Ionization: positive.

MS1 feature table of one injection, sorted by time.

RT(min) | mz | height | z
2.62 | 392.189 | 4.4e3 | -
2.62 | 494.953 | 4.3e3 | 3
2.62 | 373.217 | 4.1e3 | -
2.63 | 442.590 | 7.2e3 | 3
2.63 | 177.139 | 3.7e3 | -
2.63 | 843.714 | 3.1e3 | 3
2.63 | 383.895 | 8.0e3 | 3
2.63 | 575.340 | 7.4e3 | 2
2.63 | 457.046 | 4.5e3 | -
2.63 | 570.807 | 4.4e3 | -
2.63 | 608.310 | 3.5e3 | 2
2.63 | 570.556 | 3.5e3 | 2
2.63 | 574.497 | 3.4e3 | -
2.64 | 456.847 | 6.2e3 | -
2.64 | 456.649 | 5.2e3 | -
2.64 | 282.903 | 3.4e3 | -
2.64 | 343.234 | 3.2e3 | 2
2.64 | 285.203 | 5.9e3 | -
2.64 | 609.317 | 5.0e3 | -
2.64 | 677.350 | 3.8e3 | -
2.64 | 609.520 | 3.2e3 | -
2.64 | 677.500 | 3.1e3 | -
2.64 | 733.843 | 3.0e3 | -
2.65 | 507.935 | 7.5e3 | 3
2.65 | 190.089 | 4.6e3 | -
2.65 | 390.604 | 4.5e3 | -
2.65 | 507.769 | 4.1e3 | 3
2.65 | 765.861 | 3.6e3 | 1
2.65 | 725.399 | 3.1e3 | 2
2.65 | 257.979 | 8.5e3 | -
2.65 | 366.904 | 4.8e3 | -
2.65 | 390.804 | 4.7e3 | -
2.65 | 510.910 | 4.4e3 | 3
2.65 | 488.253 | 3.6e3 | -
2.65 | 391.003 | 3.2e3 | -
2.66 | 388.253 | 1.4e4 | 1
2.66 | 393.208 | 1.4e4 | -
2.66 | 371.226 | 8.0e3 | 1
2.66 | 391.947 | 4.2e3 | -
2.66 | 236.073 | 3.0e3 | -
2.66 | 522.261 | 2.9e3 | 3
2.67 | 593.776 | 4.8e3 | 3
2.67 | 440.249 | 4.7e3 | -
2.67 | 594.307 | 4.0e3 | -
2.67 | 593.521 | 3.5e3 | -
2.67 | 519.766 | 6.2e3 | -
2.67 | 593.905 | 5.8e3 | -
2.67 | 667.096 | 4.3e3 | 2
2.67 | 588.278 | 3.0e3 | -
2.68 | 713.429 | 1.2e4 | 1
2.68 | 357.218 | 9.8e3 | 2
2.68 | 272.936 | 8.1e3 | -
2.68 | 379.201 | 3.9e3 | -
2.68 | 509.235 | 3.5e3 | 2
2.68 | 376.192 | 3.4e3 | -
2.68 | 666.846 | 3.3e3 | 2
2.68 | 494.018 | 3.0e3 | 2
2.68 | 699.350 | 7.5e3 | 2
2.68 | 687.319 | 5.9e3 | 2
2.68 | 699.103 | 5.8e3 | 2
2.68 | 368.700 | 4.8e3 | 2
2.68 | 368.209 | 3.4e3 | -
2.69 | 377.147 | 4.3e3 | -
2.69 | 577.351 | 4.3e3 | 2
2.69 | 387.153 | 3.9e3 | -
2.69 | 814.917 | 1.4e4 | 2
2.69 | 417.452 | 1.3e4 | 2
2.69 | 556.265 | 1.1e4 | 3
2.69 | 215.125 | 9.4e3 | -
2.69 | 417.702 | 9.1e3 | 2
2.69 | 605.311 | 8.4e3 | 2
2.69 | 537.614 | 5.1e3 | 3
2.69 | 672.350 | 4.1e3 | 2
2.69 | 627.295 | 3.8e3 | -
2.69 | 833.893 | 3.8e3 | -
2.69 | 336.194 | 3.7e3 | -
2.69 | 616.299 | 3.5e3 | 2
2.69 | 399.126 | 3.3e3 | -
2.70 | 617.361 | 2.1e4 | 1
2.70 | 147.092 | 1.2e4 | 1
2.70 | 450.251 | 8.1e3 | 2
2.70 | 450.502 | 7.8e3 | -
2.70 | 599.995 | 3.3e3 | 3
2.70 | 568.913 | 2.9e3 | 3
2.70 | 464.409 | 2.9e3 | -
2.70 | 220.063 | 1.4e4 | -
2.70 | 830.199 | 6.9e3 | 1
2.70 | 904.820 | 4.6e3 | -
2.70 | 174.055 | 4.2e3 | -
2.70 | 830.000 | 3.9e3 | 1
2.70 | 792.986 | 3.6e3 | -
2.70 | 904.621 | 3.6e3 | -
2.71 | 947.961 | 2.1e4 | -
2.71 | 766.561 | 1.8e4 | -
2.71 | 766.360 | 1.6e4 | 1
2.71 | 541.286 | 1.2e4 | 2
2.71 | 787.369 | 1.2e4 | 2
2.71 | 957.697 | 1.1e4 | 2
2.71 | 830.397 | 1.0e4 | -
2.71 | 830.596 | 9.4e3 | -
2.71 | 958.451 | 7.1e3 | 1
2.71 | 793.186 | 7.1e3 | -
2.71 | 506.625 | 7.0e3 | 3
2.71 | 787.120 | 6.9e3 | 2
2.71 | 393.756 | 5.9e3 | 2
2.71 | 630.097 | 5.3e3 | -
2.71 | 630.302 | 4.9e3 | -
2.71 | 953.949 | 4.8e3 | 2
2.71 | 638.969 | 4.8e3 | -
2.71 | 793.785 | 4.8e3 | -
2.71 | 915.449 | 4.6e3 | -
2.71 | 991.225 | 4.3e3 | 2
2.71 | 330.203 | 4.3e3 | -
2.71 | 763.367 | 4.3e3 | -
2.71 | 904.831 | 4.1e3 | -
2.71 | 905.024 | 3.9e3 | -
2.71 | 774.351 | 3.8e3 | -
2.71 | 688.332 | 3.4e3 | -
2.71 | 873.426 | 3.3e3 | -
2.71 | 763.167 | 3.2e3 | -
2.71 | 963.440 | 3.2e3 | 2
2.71 | 915.193 | 3.1e3 | 2
2.71 | 873.179 | 3.0e3 | 2
2.71 | 630.499 | 3.0e3 | -
2.71 | 766.757 | 1.5e4 | -
2.71 | 957.947 | 1.3e4 | 1
2.71 | 766.961 | 9.0e3 | -
2.71 | 793.380 | 8.9e3 | -
2.71 | 441.232 | 8.5e3 | -
2.71 | 766.162 | 6.3e3 | 1
2.71 | 793.585 | 6.3e3 | -
2.71 | 774.149 | 4.6e3 | -
2.71 | 957.447 | 4.5e3 | -
2.71 | 953.702 | 4.2e3 | 2
2.71 | 755.574 | 3.8e3 | -
2.71 | 967.179 | 3.8e3 | 2
2.71 | 493.786 | 3.8e3 | 2
2.71 | 763.572 | 3.6e3 | -
2.71 | 638.801 | 3.6e3 | -
2.72 | 830.795 | 5.3e3 | -
2.72 | 755.363 | 3.9e3 | -
2.72 | 793.777 | 3.6e3 | -
2.72 | 474.236 | 3.1e3 | 3
2.72 | 755.770 | 3.0e3 | -
2.72 | 773.946 | 3.0e3 | -
2.72 | 583.698 | 1.4e4 | -
2.72 | 640.326 | 1.2e4 | 2
2.72 | 583.901 | 1.1e4 | -
2.72 | 749.372 | 9.7e3 | 2
2.72 | 573.304 | 8.5e3 | 2
2.72 | 749.121 | 6.8e3 | 2
2.72 | 662.308 | 4.5e3 | 2
2.72 | 651.314 | 4.5e3 | 2
2.72 | 402.745 | 3.8e3 | -
2.72 | 527.305 | 3.0e3 | -
2.73 | 486.584 | 1.4e4 | 3
2.73 | 486.419 | 8.9e3 | 3
2.73 | 583.498 | 8.9e3 | -
2.73 | 511.758 | 8.1e3 | -
2.73 | 640.824 | 8.0e3 | 2
2.73 | 584.102 | 7.4e3 | -
2.73 | 511.507 | 6.8e3 | 2
2.73 | 535.281 | 5.2e3 | -
2.73 | 681.672 | 4.6e3 | 3
2.73 | 584.299 | 4.2e3 | -
2.73 | 698.373 | 4.2e3 | 2
2.73 | 729.123 | 4.1e3 | 2
2.73 | 736.161 | 3.6e3 | -
2.73 | 357.192 | 3.5e3 | 3
2.73 | 465.922 | 3.3e3 | 3
2.73 | 320.723 | 6.2e3 | 2
2.73 | 729.368 | 5.6e3 | 2
2.73 | 403.210 | 4.2e3 | -
2.73 | 578.802 | 3.7e3 | -
2.73 | 504.583 | 3.5e3 | 3
2.73 | 735.966 | 3.4e3 | -
2.74 | 491.932 | 1.3e4 | 3
2.74 | 622.798 | 8.6e3 | 2
2.74 | 394.875 | 7.8e3 | 3
2.74 | 737.389 | 6.0e3 | 2
2.74 | 591.811 | 3.9e3 | 2
2.74 | 413.882 | 1.3e4 | 3
2.74 | 637.312 | 9.4e3 | 3
2.74 | 620.320 | 6.6e3 | 2
2.74 | 478.990 | 4.9e3 | -
2.74 | 506.270 | 4.6e3 | 2
2.75 | 478.237 | 1.8e4 | 2
2.75 | 478.489 | 1.8e4 | -
2.75 | 400.585 | 1.1e4 | 3
2.75 | 487.723 | 3.2e3 | 2
2.75 | 426.535 | 3.2e3 | -
2.75 | 600.870 | 3.1e3 | -
2.75 | 487.973 | 2.9e3 | -
2.75 | 432.280 | 1.8e4 | 1
2.75 | 437.235 | 1.2e4 | -
2.75 | 538.782 | 1.1e4 | -
2.75 | 538.531 | 8.7e3 | 2
2.75 | 278.119 | 8.0e3 | -
2.75 | 415.253 | 6.0e3 | -
2.75 | 694.865 | 5.8e3 | 2
